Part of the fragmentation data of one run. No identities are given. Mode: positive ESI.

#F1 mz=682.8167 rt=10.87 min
(679.4598, 100);
(447.2926, 98);
(117.0956, 95);
(431.2804, 95);
(409.2679, 92);
(621.4203, 78);
(433.2784, 78);
(460.3024, 74);
(505.3336, 74);
(389.2525, 72);
(489.3228, 71);
(563.3748, 70);
(438.2881, 70);
(665.4422, 69);
(402.2608, 69);
(491.3191, 68);
(467.3105, 65);
(607.4013, 59);
(375.2361, 56);
(549.3623, 54);
(380.2468, 51);
(175.1367, 50);
(373.2394, 47);
(525.3515, 43);
(496.3304, 42);
(518.3439, 41);
(460.8036, 41);
(547.3677, 38);
(438.7921, 37);
(680.4641, 37);
(489.8254, 36);
(313.2009, 36);
(186.1281, 35);
(431.7838, 34);
(99.0857, 33)

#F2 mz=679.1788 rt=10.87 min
(447.2945, 100);
(117.0955, 99);
(505.3360, 90);
(665.4433, 84);
(433.2784, 81);
(491.3185, 81);
(460.3015, 77);
(621.4177, 76);
(563.3762, 76);
(389.2524, 75);
(607.4020, 74);
(431.2804, 74);
(175.1363, 72);
(380.2474, 66);
(438.2892, 66);
(489.3213, 65);
(549.3599, 64);
(375.2368, 61);
(409.2669, 58);
(467.3084, 58);
(402.2594, 56);
(518.3436, 51);
(233.1780, 49);
(157.1261, 43);
(115.0803, 43);
(677.4548, 41);
(525.3510, 41);
(373.2401, 41);
(496.3294, 39);
(460.8036, 38);
(351.2282, 33);
(547.3641, 32);
(438.7905, 31);
(186.1271, 30)

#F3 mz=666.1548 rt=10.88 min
(663.1208, 100);
(447.2935, 95);
(505.3329, 87);
(389.2524, 72);
(621.4157, 71);
(563.3771, 70);
(662.7847, 65);
(467.3077, 59);
(438.2891, 56);
(663.4535, 55);
(175.1360, 54);
(117.0957, 52);
(409.2686, 47);
(496.3286, 42);
(648.1086, 38);
(380.2494, 37);
(525.3533, 36);
(157.1265, 34);
(115.0800, 33);
(351.2302, 30);
(233.1760, 29);
(331.2107, 28);
(438.7941, 28);
(622.4192, 27);
(371.2403, 26);
(663.7838, 26);
(313.1998, 24);
(99.0852, 24);
(409.7697, 24);
(448.2968, 24);
(496.8336, 24);
(506.3367, 24);
(186.1277, 23);
(467.8094, 23);
(445.2811, 22)

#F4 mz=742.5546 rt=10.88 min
(117.0952, 100);
(175.1374, 68);
(740.4912, 64);
(157.1259, 57);
(233.1782, 53);
(505.3340, 52);
(447.2925, 46);
(679.4590, 44);
(99.0855, 43);
(740.8309, 42);
(526.3410, 40);
(621.4135, 38);
(737.4996, 38);
(438.2862, 37);
(389.2512, 37);
(439.2803, 37);
(115.0795, 36);
(563.3777, 36);
(419.2618, 36);
(497.3228, 34);
(709.4662, 34);
(410.2603, 33);
(467.3093, 33);
(468.2999, 33);
(424.2733, 32);
(740.1603, 31);
(87.0488, 31);
(431.2819, 30);
(409.2678, 30);
(681.4402, 30);
(449.2725, 30);
(177.1192, 29);
(391.2311, 29);
(475.3063, 29);
(433.2776, 28);
(186.1276, 28)

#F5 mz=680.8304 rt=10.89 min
(447.2961, 100);
(117.0960, 91);
(563.3774, 88);
(433.2792, 87);
(505.3360, 87);
(621.4209, 86);
(491.3199, 81);
(665.4456, 81);
(431.2831, 75);
(460.3034, 72);
(389.2537, 71);
(175.1367, 70);
(607.4034, 70);
(549.3616, 69);
(438.2904, 62);
(375.2380, 61);
(409.2705, 59);
(467.3109, 58);
(489.3232, 54);
(402.2619, 48);
(157.1261, 48);
(518.3460, 45);
(99.0853, 43);
(496.3315, 42);
(380.2497, 42);
(373.2416, 42);
(233.1786, 40);
(666.4489, 38);
(186.1282, 38);
(547.3665, 34);
(460.8060, 33);
(467.8145, 33);
(409.7703, 33);
(489.8266, 32)

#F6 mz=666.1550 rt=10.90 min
(505.3353, 100);
(447.2943, 99);
(621.4196, 94);
(563.3790, 93);
(389.2531, 80);
(117.0958, 76);
(438.2901, 73);
(409.2703, 64);
(175.1373, 60);
(467.3123, 60);
(496.3321, 52);
(663.1223, 50);
(380.2485, 49);
(525.3535, 40);
(233.1776, 36);
(409.7715, 34);
(313.2008, 34);
(467.8120, 33);
(157.1261, 31);
(186.1279, 30);
(663.4534, 30);
(564.3824, 30);
(438.7917, 29);
(496.8342, 29);
(371.2451, 28);
(448.2979, 27);
(108.0913, 27);
(662.7816, 27);
(622.4210, 26);
(506.3382, 25);
(331.2115, 25);
(351.2287, 24);
(554.3730, 24);
(87.0491, 23);
(157.1086, 23);
(115.0799, 22)

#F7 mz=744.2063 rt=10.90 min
(117.0960, 100);
(175.1371, 77);
(447.2935, 54);
(737.5012, 54);
(157.1267, 52);
(679.4596, 52);
(497.3240, 46);
(468.3017, 45);
(621.4189, 45);
(389.2520, 45);
(233.1786, 43);
(563.3755, 43);
(467.3102, 41);
(505.3347, 40);
(681.4435, 39);
(410.2601, 37);
(115.0805, 35);
(439.2841, 34);
(99.0854, 33);
(739.4841, 33);
(740.4931, 32);
(186.1281, 30);
(449.2736, 30);
(438.2893, 30);
(555.3663, 30);
(740.8365, 30);
(507.3190, 29);
(623.3987, 29);
(380.2502, 29);
(526.3411, 29);
(565.3560, 29);
(391.2340, 28);
(695.4531, 28);
(496.3307, 27);
(381.2381, 27);
(584.3868, 27)

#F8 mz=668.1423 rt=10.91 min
(447.2941, 100);
(389.2540, 87);
(505.3362, 85);
(563.3776, 81);
(621.4189, 80);
(438.2892, 75);
(467.3113, 75);
(409.2681, 65);
(496.3311, 62);
(380.2487, 61);
(117.0955, 60);
(525.3523, 42);
(175.1375, 40);
(438.7939, 40);
(467.8123, 38);
(409.7722, 36);
(186.1286, 34);
(496.8358, 32);
(622.4240, 32);
(351.2279, 32);
(313.2014, 32);
(371.2444, 29);
(554.3744, 26);
(525.8556, 26);
(331.2112, 25);
(448.3004, 24);
(380.7502, 24);
(564.3796, 23);
(583.3944, 23);
(233.1790, 21);
(506.3406, 20);
(157.1078, 19);
(342.2217, 19);
(390.2576, 19)

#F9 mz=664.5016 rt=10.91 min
(447.2953, 100);
(505.3368, 98);
(621.4200, 93);
(563.3786, 89);
(389.2537, 87);
(409.2718, 69);
(467.3125, 68);
(438.2901, 67);
(117.0963, 65);
(175.1369, 58);
(496.3321, 54);
(380.2496, 49);
(438.7926, 36);
(409.7719, 35);
(525.3546, 34);
(233.1781, 32);
(371.2444, 32);
(467.8117, 32);
(186.1288, 31);
(313.2011, 30);
(351.2278, 30);
(448.2977, 30);
(157.1262, 29);
(564.3820, 29);
(525.8550, 28);
(331.2114, 27);
(496.8326, 27);
(622.4222, 27);
(662.7861, 27);
(115.0804, 25);
(99.0862, 24);
(506.3384, 24);
(554.3746, 23);
(380.7514, 19);
(157.1089, 18);
(429.2857, 18)

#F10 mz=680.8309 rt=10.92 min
(447.2946, 100);
(117.0961, 88);
(505.3366, 81);
(621.4205, 76);
(563.3784, 75);
(665.4456, 73);
(433.2800, 71);
(389.2537, 66);
(175.1381, 61);
(607.4042, 61);
(491.3210, 59);
(375.2369, 59);
(549.3639, 59);
(409.2690, 57);
(460.3048, 55);
(431.2827, 54);
(489.3252, 53);
(438.2907, 51);
(402.2623, 51);
(380.2498, 47);
(157.1265, 45);
(467.3129, 44);
(518.3459, 41);
(233.1791, 38);
(496.3333, 38);
(373.2414, 34);
(99.0859, 33);
(115.0804, 31);
(460.8077, 31);
(371.2438, 30);
(547.3651, 29);
(525.3554, 29);
(313.2018, 28)

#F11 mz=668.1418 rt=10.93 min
(447.2950, 100);
(438.2905, 87);
(505.3373, 87);
(409.2711, 87);
(621.4205, 87);
(563.3786, 78);
(467.3114, 74);
(389.2539, 72);
(496.3340, 68);
(380.2504, 55);
(117.0961, 50);
(438.7943, 44);
(525.3534, 43);
(467.8148, 41);
(409.7733, 40);
(175.1374, 39);
(496.8354, 36);
(313.2035, 35);
(622.4229, 29);
(351.2277, 29);
(564.3840, 28);
(186.1288, 28);
(371.2447, 27);
(157.1085, 27);
(380.7510, 27);
(554.3745, 26);
(233.1782, 26);
(448.3004, 25);
(157.1265, 25);
(331.2134, 25);
(506.3414, 24);
(525.8558, 22);
(429.2868, 19);
(342.2234, 19);
(554.8770, 19);
(215.1493, 19)

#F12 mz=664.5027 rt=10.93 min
(447.2956, 100);
(505.3377, 85);
(621.4211, 81);
(563.3789, 68);
(389.2542, 67);
(467.3119, 66);
(409.2713, 63);
(438.2912, 62);
(117.0964, 57);
(496.3343, 49);
(380.2501, 47);
(175.1377, 45);
(525.3539, 35);
(186.1282, 30);
(313.2021, 29);
(438.7933, 28);
(233.1785, 27);
(622.4247, 26);
(467.8139, 26);
(331.2122, 26);
(371.2431, 26);
(496.8359, 24);
(409.7731, 23);
(351.2281, 23);
(448.3004, 22);
(564.3816, 21);
(157.1264, 20);
(525.8554, 20);
(157.1080, 20);
(506.3404, 19);
(99.0859, 19);
(554.3770, 19);
(380.7505, 17);
(115.0810, 17);
(390.2558, 16);
(583.3961, 16)

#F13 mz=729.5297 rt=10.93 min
(117.0959, 100);
(175.1379, 72);
(157.1267, 66);
(505.3363, 64);
(679.4635, 61);
(447.2943, 58);
(563.3784, 55);
(233.1784, 52);
(389.2530, 50);
(446.2898, 49);
(621.4185, 48);
(463.2919, 46);
(405.2491, 46);
(380.2493, 43);
(695.4584, 41);
(475.3066, 41);
(417.2686, 39);
(533.3511, 38);
(504.3316, 38);
(409.2743, 37);
(467.3129, 37);
(99.0859, 37);
(438.2912, 37);
(115.0811, 36);
(726.4950, 36);
(521.3308, 36);
(388.2482, 35);
(87.0497, 35);
(562.3731, 34);
(637.4150, 33);
(433.2787, 33);
(477.3058, 33);
(186.1292, 32);
(682.4688, 32);
(579.3782, 31);
(665.4444, 31)

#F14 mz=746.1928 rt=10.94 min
(117.0964, 100);
(526.3446, 86);
(439.2814, 84);
(468.3023, 83);
(497.3238, 82);
(447.2953, 78);
(505.3372, 78);
(621.4213, 75);
(679.4624, 73);
(737.5032, 73);
(438.2920, 72);
(389.2545, 67);
(410.2603, 65);
(409.2690, 63);
(555.3640, 61);
(99.0855, 60);
(175.1372, 58);
(467.3138, 56);
(739.4836, 55);
(563.3777, 53);
(496.3314, 53);
(157.1273, 50);
(115.0806, 48);
(623.4012, 47);
(391.2329, 47);
(438.7921, 44);
(467.8136, 44);
(380.2487, 44);
(584.3886, 43);
(681.4417, 41);
(381.2383, 41);
(177.1180, 40);
(468.8065, 39);
(497.8250, 39);
(565.3570, 39);
(133.0912, 38)

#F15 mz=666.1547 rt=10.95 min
(505.3350, 100);
(447.2936, 100);
(621.4189, 92);
(563.3766, 84);
(389.2529, 76);
(438.2895, 65);
(117.0955, 63);
(467.3109, 60);
(409.2687, 53);
(496.3304, 49);
(175.1369, 48);
(380.2477, 43);
(525.3528, 36);
(438.7906, 32);
(467.8121, 32);
(622.4221, 31);
(409.7711, 30);
(313.2017, 30);
(496.8328, 29);
(233.1778, 28);
(186.1282, 27);
(351.2275, 25);
(506.3382, 24);
(331.2112, 24);
(448.2971, 23);
(564.3788, 23);
(371.2419, 23);
(554.3718, 22);
(99.0853, 22);
(157.1262, 20);
(157.1080, 18);
(525.8542, 18);
(115.0799, 18);
(429.2845, 17);
(583.3958, 17);
(380.7489, 17)

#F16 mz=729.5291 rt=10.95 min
(117.0956, 100);
(175.1367, 100);
(447.2938, 84);
(679.4596, 79);
(505.3344, 75);
(621.4168, 62);
(695.4522, 57);
(563.3754, 55);
(157.1266, 52);
(405.2471, 51);
(637.4163, 51);
(115.0800, 49);
(389.2490, 49);
(438.2916, 48);
(504.3311, 47);
(233.1781, 47);
(579.3730, 47);
(446.2832, 46);
(475.3057, 46);
(186.1276, 45);
(463.2887, 41);
(467.3104, 40);
(388.2471, 40);
(417.2643, 40);
(409.2692, 39);
(709.4700, 37);
(99.0857, 36);
(380.2484, 36);
(521.3290, 34);
(533.3513, 34);
(433.2792, 33);
(359.2239, 33);
(87.0495, 32);
(453.2981, 32);
(431.2838, 31);
(504.8282, 30)

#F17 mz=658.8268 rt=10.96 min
(447.2942, 100);
(117.0954, 81);
(505.3352, 67);
(389.2528, 66);
(175.1367, 54);
(438.2903, 51);
(409.2689, 51);
(563.3766, 51);
(621.4182, 48);
(467.3099, 46);
(380.2487, 37);
(233.1763, 36);
(496.3327, 36);
(525.3527, 34);
(115.0803, 31);
(157.1260, 27);
(331.2108, 25);
(409.7705, 24);
(467.8134, 24);
(656.4352, 23);
(656.6838, 23);
(351.2260, 22);
(438.7934, 22);
(496.8320, 21);
(313.2030, 19);
(99.0850, 19);
(371.2427, 19);
(429.2841, 19);
(656.9359, 19);
(448.2954, 19);
(108.0898, 18);
(87.0490, 18);
(380.7495, 17);
(506.3365, 17);
(564.3825, 16);
(525.8544, 16)

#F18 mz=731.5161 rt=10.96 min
(447.2934, 100);
(117.0959, 96);
(621.4191, 89);
(446.2878, 89);
(389.2535, 84);
(679.4606, 83);
(175.1369, 83);
(504.3280, 82);
(505.3364, 82);
(475.3080, 80);
(563.3772, 75);
(533.3481, 72);
(438.2893, 70);
(417.2660, 70);
(409.2699, 68);
(388.2462, 66);
(467.3128, 65);
(405.2484, 64);
(695.4504, 62);
(496.3323, 58);
(157.1260, 57);
(99.0855, 56);
(233.1773, 49);
(463.2878, 49);
(525.3531, 46);
(186.1279, 45);
(637.4135, 44);
(504.8307, 44);
(446.7898, 43);
(359.2271, 43);
(351.2273, 43);
(115.0794, 42);
(424.2726, 41);
(562.3702, 41);
(533.8505, 40);
(579.3748, 40)

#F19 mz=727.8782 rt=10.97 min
(117.0957, 100);
(175.1364, 95);
(447.2932, 76);
(505.3349, 75);
(446.2866, 71);
(563.3756, 69);
(679.4604, 66);
(475.3050, 66);
(504.3285, 61);
(389.2527, 61);
(409.2703, 59);
(621.4189, 58);
(99.0853, 58);
(463.2887, 52);
(233.1775, 51);
(157.1263, 50);
(695.4562, 50);
(417.2662, 50);
(405.2475, 48);
(467.3107, 47);
(496.3331, 47);
(438.2901, 45);
(388.2444, 45);
(579.3717, 42);
(533.3502, 42);
(637.4112, 41);
(115.0803, 40);
(725.4866, 39);
(521.3307, 38);
(482.3152, 35);
(446.7889, 35);
(186.1291, 35);
(562.3719, 33);
(726.1561, 33);
(351.2257, 33);
(453.2950, 33)

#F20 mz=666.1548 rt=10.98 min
(447.2931, 100);
(621.4177, 90);
(505.3344, 88);
(563.3755, 77);
(389.2520, 72);
(438.2889, 62);
(117.0953, 60);
(467.3090, 55);
(409.2684, 54);
(496.3300, 50);
(175.1366, 40);
(380.2466, 36);
(525.3511, 33);
(438.7904, 33);
(467.8109, 33);
(622.4205, 28);
(313.2012, 26);
(496.8321, 26);
(564.3793, 25);
(409.7705, 25);
(233.1774, 25);
(554.3699, 25);
(506.3386, 24);
(371.2433, 23);
(331.2112, 23);
(157.1079, 22);
(448.2960, 22);
(157.1258, 21);
(186.1268, 19);
(351.2260, 19);
(99.0853, 19);
(525.8542, 18);
(429.2833, 16);
(380.7482, 15);
(390.2542, 15);
(87.0490, 14)

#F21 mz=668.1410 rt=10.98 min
(447.2936, 100);
(505.3344, 89);
(438.2885, 86);
(621.4168, 82);
(389.2515, 79);
(563.3760, 73);
(467.3096, 71);
(409.2682, 70);
(496.3304, 62);
(380.2470, 57);
(117.0954, 51);
(525.3513, 47);
(438.7901, 39);
(496.8332, 37);
(175.1364, 37);
(467.8111, 36);
(409.7691, 35);
(622.4210, 33);
(351.2267, 33);
(313.1996, 32);
(554.3722, 30);
(186.1276, 28);
(371.2418, 28);
(380.7501, 27);
(331.2104, 26);
(448.2958, 25);
(564.3788, 25);
(233.1781, 25);
(157.1073, 24);
(506.3364, 23);
(525.8542, 23);
(429.2818, 20);
(583.3930, 20);
(342.2223, 19);
(157.1260, 19);
(390.2553, 18)

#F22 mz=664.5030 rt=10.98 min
(447.2930, 100);
(505.3345, 91);
(621.4186, 88);
(563.3753, 81);
(389.2524, 74);
(438.2888, 73);
(409.2686, 71);
(467.3101, 65);
(496.3303, 54);
(117.0954, 50);
(380.2476, 48);
(175.1367, 45);
(525.3516, 38);
(467.8110, 31);
(438.7907, 29);
(409.7698, 29);
(371.2424, 29);
(313.2003, 28);
(622.4211, 28);
(351.2271, 28);
(233.1774, 27);
(186.1278, 26);
(554.3721, 26);
(157.1257, 25);
(506.3376, 24);
(331.2109, 24);
(448.2952, 24);
(496.8303, 24);
(564.3801, 23);
(380.7494, 22);
(525.8525, 22);
(157.1082, 19);
(429.2840, 18);
(583.3918, 17);
(99.0854, 16);
(390.2553, 14)

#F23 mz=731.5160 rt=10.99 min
(117.0961, 100);
(475.3075, 97);
(446.2869, 95);
(504.3270, 90);
(679.4600, 87);
(438.2906, 83);
(505.3347, 82);
(447.2929, 80);
(417.2653, 77);
(621.4171, 76);
(563.3751, 76);
(409.2675, 70);
(157.1263, 69);
(389.2514, 66);
(467.3074, 66);
(463.2889, 65);
(533.3461, 65);
(388.2463, 64);
(175.1365, 63);
(496.3315, 63);
(562.3668, 63);
(380.2468, 63);
(695.4503, 59);
(405.2461, 53);
(99.0852, 52);
(579.3724, 48);
(446.7860, 47);
(359.2235, 46);
(133.0895, 46);
(475.8071, 44);
(460.3010, 43);
(347.2039, 42);
(637.4114, 41);
(115.0794, 41);
(313.2012, 41);
(525.3527, 41)

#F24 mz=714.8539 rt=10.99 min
(117.0955, 100);
(447.2921, 75);
(621.4177, 73);
(175.1370, 70);
(709.4694, 70);
(419.2622, 66);
(679.4602, 63);
(505.3330, 62);
(477.3048, 58);
(424.2750, 58);
(667.4562, 57);
(409.2671, 56);
(667.7865, 55);
(453.2928, 55);
(563.3744, 55);
(389.2524, 55);
(482.3128, 53);
(467.3081, 51);
(651.4268, 50);
(157.1264, 49);
(535.3442, 47);
(511.3371, 45);
(233.1770, 43);
(438.2893, 43);
(593.3881, 41);
(87.0487, 38);
(115.0806, 38);
(395.2527, 36);
(711.4821, 36);
(99.0852, 36);
(711.8133, 35);
(366.2332, 33);
(409.7719, 32);
(380.2456, 32);
(361.2189, 32);
(496.3305, 31)

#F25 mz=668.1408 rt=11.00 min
(447.2939, 100);
(621.4185, 88);
(438.2895, 85);
(505.3351, 80);
(389.2529, 77);
(467.3104, 76);
(409.2687, 76);
(563.3771, 74);
(496.3312, 61);
(380.2488, 59);
(117.0955, 52);
(525.3519, 43);
(467.8117, 37);
(438.7923, 36);
(313.2010, 34);
(175.1361, 33);
(409.7712, 33);
(351.2271, 32);
(622.4232, 31);
(554.3738, 31);
(496.8331, 29);
(371.2421, 28);
(186.1278, 28);
(564.3811, 27);
(525.8544, 27);
(448.2970, 26);
(233.1782, 24);
(331.2115, 24);
(506.3387, 23);
(380.7501, 21);
(157.1077, 21);
(342.2222, 19);
(99.0854, 19);
(583.3929, 18);
(390.2561, 18);
(554.8735, 18)

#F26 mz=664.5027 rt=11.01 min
(447.2942, 100);
(505.3359, 90);
(621.4185, 87);
(563.3766, 78);
(389.2527, 74);
(438.2896, 69);
(409.2700, 67);
(467.3106, 63);
(117.0957, 53);
(380.2475, 49);
(496.3300, 49);
(175.1370, 38);
(525.3522, 38);
(438.7906, 30);
(496.8326, 30);
(313.2008, 30);
(467.8122, 30);
(186.1281, 29);
(622.4204, 28);
(564.3794, 26);
(371.2418, 25);
(233.1771, 25);
(351.2275, 25);
(554.3734, 25);
(331.2117, 24);
(409.7704, 24);
(506.3377, 24);
(157.1264, 21);
(157.1081, 21);
(448.2976, 21);
(525.8523, 20);
(99.0859, 18);
(380.7497, 17);
(390.2570, 16);
(429.2833, 15);
(115.0801, 15)

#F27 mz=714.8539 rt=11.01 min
(117.0961, 100);
(175.1366, 77);
(505.3366, 71);
(419.2626, 67);
(447.2940, 63);
(563.3771, 61);
(477.3041, 57);
(679.4582, 56);
(709.4716, 55);
(482.3158, 54);
(621.4197, 53);
(453.2953, 51);
(651.4271, 50);
(409.2696, 50);
(438.2900, 47);
(389.2529, 46);
(233.1785, 46);
(424.2753, 45);
(593.3892, 44);
(535.3471, 43);
(511.3359, 43);
(157.1261, 42);
(667.7886, 40);
(361.2220, 40);
(467.3081, 40);
(186.1273, 37);
(540.3577, 37);
(395.2516, 37);
(380.2478, 37);
(99.0860, 35);
(496.3303, 33);
(467.8141, 31);
(667.4582, 31);
(424.7761, 29);
(668.1224, 28);
(87.0496, 28)

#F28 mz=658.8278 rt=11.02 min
(447.2947, 100);
(117.0958, 78);
(505.3342, 72);
(389.2509, 69);
(563.3776, 64);
(621.4172, 57);
(175.1366, 56);
(409.2680, 54);
(467.3108, 53);
(438.2919, 49);
(496.3311, 46);
(380.2473, 44);
(233.1780, 33);
(313.2001, 28);
(157.1248, 28);
(525.3514, 27);
(115.0801, 25);
(467.8143, 25);
(438.7915, 24);
(99.0860, 23);
(186.1283, 23);
(108.0913, 21);
(448.2963, 21);
(496.8307, 20);
(525.8513, 20);
(351.2272, 19);
(554.3725, 19);
(506.3393, 19);
(371.2426, 18);
(331.2111, 18);
(87.0494, 18);
(409.7708, 17);
(655.9419, 16);
(655.6934, 15);
(622.4184, 14);
(564.3832, 13)

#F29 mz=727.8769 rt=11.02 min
(117.0958, 100);
(447.2922, 84);
(438.2900, 77);
(175.1365, 77);
(446.2881, 73);
(679.4595, 73);
(475.3098, 73);
(389.2532, 68);
(505.3362, 65);
(417.2668, 62);
(409.2689, 62);
(621.4185, 60);
(563.3763, 56);
(695.4602, 53);
(504.3300, 52);
(99.0852, 51);
(233.1774, 50);
(463.2891, 47);
(405.2500, 47);
(380.2481, 46);
(533.3516, 45);
(579.3718, 44);
(186.1272, 42);
(347.2071, 42);
(467.3127, 42);
(496.3294, 42);
(157.1262, 41);
(115.0799, 41);
(562.3700, 39);
(637.4122, 39);
(446.7900, 38);
(521.3329, 35);
(388.2455, 35);
(87.0503, 34);
(313.2007, 33);
(725.4901, 33)

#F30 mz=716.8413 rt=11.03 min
(424.2769, 100);
(447.2953, 96);
(117.0962, 89);
(453.2957, 86);
(679.4618, 80);
(409.2711, 78);
(621.4225, 78);
(563.3792, 78);
(482.3170, 77);
(438.2953, 73);
(419.2639, 71);
(389.2543, 69);
(395.2555, 68);
(511.3396, 68);
(651.4294, 67);
(467.3125, 67);
(709.4749, 65);
(505.3384, 64);
(496.3325, 60);
(477.3054, 57);
(535.3517, 57);
(175.1373, 54);
(380.2505, 52);
(361.2209, 51);
(540.3585, 50);
(525.3558, 49);
(593.3878, 49);
(366.2338, 48);
(99.0855, 47);
(482.8192, 47);
(157.1269, 45);
(511.8405, 44);
(453.7978, 40);
(569.3819, 40);
(438.7920, 40);
(351.2285, 38)

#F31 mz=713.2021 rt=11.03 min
(117.0961, 100);
(679.4627, 80);
(447.2948, 80);
(467.3128, 78);
(175.1375, 76);
(563.3774, 76);
(651.4291, 73);
(709.4751, 72);
(505.3383, 70);
(453.2974, 69);
(389.2555, 68);
(409.2719, 67);
(395.2562, 66);
(419.2640, 63);
(482.3176, 63);
(424.2763, 60);
(621.4211, 60);
(477.3062, 59);
(438.2916, 54);
(511.3392, 51);
(157.1276, 50);
(540.3586, 48);
(535.3474, 47);
(99.0859, 44);
(380.2507, 43);
(496.3354, 43);
(593.3890, 43);
(361.2238, 39);
(482.8196, 38);
(233.1788, 38);
(366.2345, 37);
(453.8008, 36);
(667.4608, 31);
(186.1289, 31);
(115.0796, 31);
(424.7765, 31)

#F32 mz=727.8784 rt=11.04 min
(447.2950, 100);
(117.0963, 97);
(446.2891, 90);
(175.1380, 79);
(505.3364, 76);
(621.4191, 69);
(679.4639, 68);
(563.3788, 67);
(475.3107, 66);
(389.2542, 62);
(405.2492, 62);
(417.2678, 60);
(463.2905, 59);
(438.2910, 59);
(380.2505, 58);
(467.3132, 56);
(157.1278, 55);
(409.2696, 53);
(504.3318, 51);
(562.3742, 51);
(695.4599, 51);
(637.4146, 50);
(233.1790, 49);
(725.4896, 49);
(496.3306, 48);
(533.3481, 45);
(115.0811, 44);
(579.3708, 43);
(504.8336, 41);
(388.2502, 39);
(467.8145, 38);
(99.0855, 38);
(347.2076, 37);
(725.8252, 35);
(359.2254, 33);
(591.3942, 33)

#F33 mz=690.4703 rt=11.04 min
(667.7928, 100);
(667.4586, 79);
(668.1279, 74);
(668.4597, 30);
(687.1400, 23);
(686.8052, 17);
(687.4708, 15);
(668.7976, 11);
(687.8066, 8);
(688.2272, 5);
(688.4683, 5);
(688.9678, 4);
(669.1288, 4);
(671.4493, 4);
(688.1430, 4);
(670.9413, 4);
(99.0849, 4);
(688.7238, 4);
(175.1375, 3);
(671.2054, 3);
(186.1286, 3);
(157.1254, 3);
(117.0946, 3);
(233.1777, 3);
(621.4159, 2);
(226.9581, 2);
(665.4410, 2);
(447.2869, 2);
(216.9289, 2);
(505.3396, 2);
(115.0805, 2);
(687.9620, 2);
(547.3664, 2);
(679.4654, 2)

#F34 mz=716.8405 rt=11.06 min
(482.3174, 100);
(424.2754, 95);
(679.4625, 93);
(447.2961, 90);
(453.2961, 89);
(117.0964, 83);
(438.2909, 80);
(505.3365, 79);
(467.3119, 79);
(419.2637, 76);
(511.3372, 75);
(389.2529, 74);
(409.2709, 74);
(395.2531, 73);
(477.3061, 70);
(621.4182, 69);
(709.4723, 67);
(563.3788, 66);
(540.3589, 63);
(651.4318, 62);
(496.3341, 58);
(361.2224, 57);
(380.2481, 53);
(482.8182, 53);
(175.1372, 51);
(535.3467, 50);
(569.3826, 50);
(511.8406, 49);
(453.7989, 49);
(593.3884, 47);
(424.7755, 44);
(525.3545, 43);
(99.0854, 43);
(366.2350, 42);
(431.2820, 41);
(467.8129, 40)

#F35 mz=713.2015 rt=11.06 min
(117.0957, 100);
(447.2956, 94);
(709.4730, 86);
(505.3373, 85);
(453.2957, 83);
(424.2757, 79);
(389.2525, 76);
(679.4637, 73);
(175.1375, 73);
(621.4196, 72);
(477.3059, 70);
(419.2648, 69);
(438.2913, 67);
(409.2689, 66);
(511.3375, 65);
(482.3170, 65);
(467.3109, 62);
(563.3807, 59);
(395.2537, 58);
(651.4305, 57);
(380.2491, 56);
(157.1269, 55);
(593.3881, 52);
(496.3314, 50);
(233.1779, 48);
(535.3482, 48);
(540.3598, 47);
(186.1284, 43);
(99.0859, 42);
(361.2219, 42);
(525.3524, 40);
(453.7973, 40);
(366.2334, 36);
(511.8399, 36);
(569.3831, 35);
(431.2815, 34)

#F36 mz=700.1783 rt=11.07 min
(117.0963, 100);
(621.4217, 72);
(505.3360, 67);
(447.2927, 66);
(175.1375, 65);
(679.4625, 57);
(438.2913, 55);
(563.3783, 54);
(433.2820, 54);
(409.2697, 54);
(431.2831, 53);
(402.2636, 52);
(491.3226, 49);
(665.4449, 49);
(460.3063, 47);
(389.2523, 46);
(549.3628, 44);
(489.3239, 44);
(697.1382, 43);
(607.4047, 42);
(115.0801, 41);
(467.3106, 39);
(496.3294, 38);
(380.2498, 36);
(547.3668, 36);
(233.1781, 36);
(375.2383, 36);
(157.1263, 34);
(402.7641, 32);
(518.3483, 31);
(697.4764, 30);
(525.3558, 30);
(431.7841, 29);
(696.8074, 28);
(99.0848, 27);
(680.4630, 26)

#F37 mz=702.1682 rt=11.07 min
(117.0953, 100);
(489.3249, 88);
(447.2936, 84);
(460.3038, 81);
(563.3792, 80);
(505.3365, 79);
(389.2541, 78);
(175.1376, 77);
(438.2904, 77);
(679.4578, 76);
(431.2829, 75);
(433.2807, 74);
(467.3102, 72);
(491.3214, 71);
(409.2690, 70);
(402.2632, 69);
(665.4473, 68);
(375.2405, 67);
(621.4206, 65);
(518.3451, 57);
(460.8064, 55);
(380.2487, 55);
(373.2419, 52);
(496.3331, 51);
(682.4693, 50);
(607.4033, 49);
(549.3627, 47);
(313.2032, 46);
(525.3551, 46);
(157.1266, 46);
(186.1293, 46);
(409.7696, 43);
(351.2293, 41);
(547.3695, 40);
(680.4667, 39);
(431.7871, 38)

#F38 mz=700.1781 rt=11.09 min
(117.0955, 100);
(505.3352, 76);
(621.4193, 76);
(447.2937, 76);
(175.1367, 71);
(460.3033, 68);
(563.3750, 68);
(389.2530, 66);
(431.2819, 63);
(679.4581, 61);
(665.4453, 60);
(467.3083, 59);
(433.2767, 57);
(607.4035, 52);
(491.3194, 52);
(157.1264, 52);
(438.2898, 48);
(380.2476, 48);
(402.2605, 47);
(489.3230, 47);
(375.2365, 47);
(549.3598, 46);
(409.2691, 46);
(496.3286, 43);
(99.0855, 41);
(115.0799, 36);
(373.2394, 36);
(431.7818, 36);
(518.3434, 35);
(233.1773, 35);
(157.1088, 31);
(108.0912, 31);
(547.3629, 31);
(564.3788, 30);
(489.8236, 29);
(438.7926, 29)

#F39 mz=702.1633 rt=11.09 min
(438.2901, 100);
(447.2947, 98);
(679.4587, 92);
(431.2809, 86);
(665.4438, 85);
(505.3342, 83);
(402.2607, 83);
(460.3038, 82);
(433.2779, 81);
(409.2704, 77);
(117.0955, 77);
(389.2534, 74);
(467.3109, 73);
(563.3781, 70);
(607.4037, 69);
(489.3219, 66);
(491.3226, 64);
(496.3304, 64);
(518.3439, 60);
(621.4193, 60);
(375.2380, 58);
(175.1364, 57);
(525.3533, 54);
(373.2419, 52);
(549.3621, 52);
(380.2491, 49);
(518.8456, 47);
(489.8232, 46);
(233.1781, 46);
(547.3611, 44);
(576.3878, 42);
(99.0854, 42);
(467.8124, 41);
(402.7622, 41);
(186.1272, 41);
(351.2278, 39)

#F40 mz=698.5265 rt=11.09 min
(117.0956, 100);
(447.2943, 96);
(175.1372, 89);
(431.2823, 84);
(505.3350, 84);
(460.3028, 83);
(389.2537, 80);
(679.4594, 80);
(433.2784, 80);
(621.4208, 79);
(438.2903, 78);
(467.3104, 73);
(563.3766, 73);
(491.3221, 71);
(549.3609, 64);
(409.2695, 63);
(665.4471, 62);
(402.2614, 62);
(489.3215, 61);
(496.3315, 61);
(375.2377, 61);
(607.4037, 57);
(233.1776, 56);
(380.2493, 55);
(547.3623, 54);
(373.2422, 51);
(518.3452, 47);
(157.1265, 46);
(186.1282, 39);
(525.3539, 39);
(99.0855, 38);
(409.7708, 38);
(438.7935, 36);
(496.8330, 35);
(313.2020, 35);
(622.4213, 35)

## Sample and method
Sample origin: Mus musculus
Instrument: impact
Preparation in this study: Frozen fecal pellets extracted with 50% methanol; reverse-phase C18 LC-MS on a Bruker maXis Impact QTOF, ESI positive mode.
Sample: infection phase: post; material: feces; latitude and longitude as deposited: 32.84 N, 117.26 W; treatment: uninfected control; time: day 64 post-infection; method: LC-MS C18 positive ESI, maXis Impact; health: healthy; extract: 50% methanol
Repository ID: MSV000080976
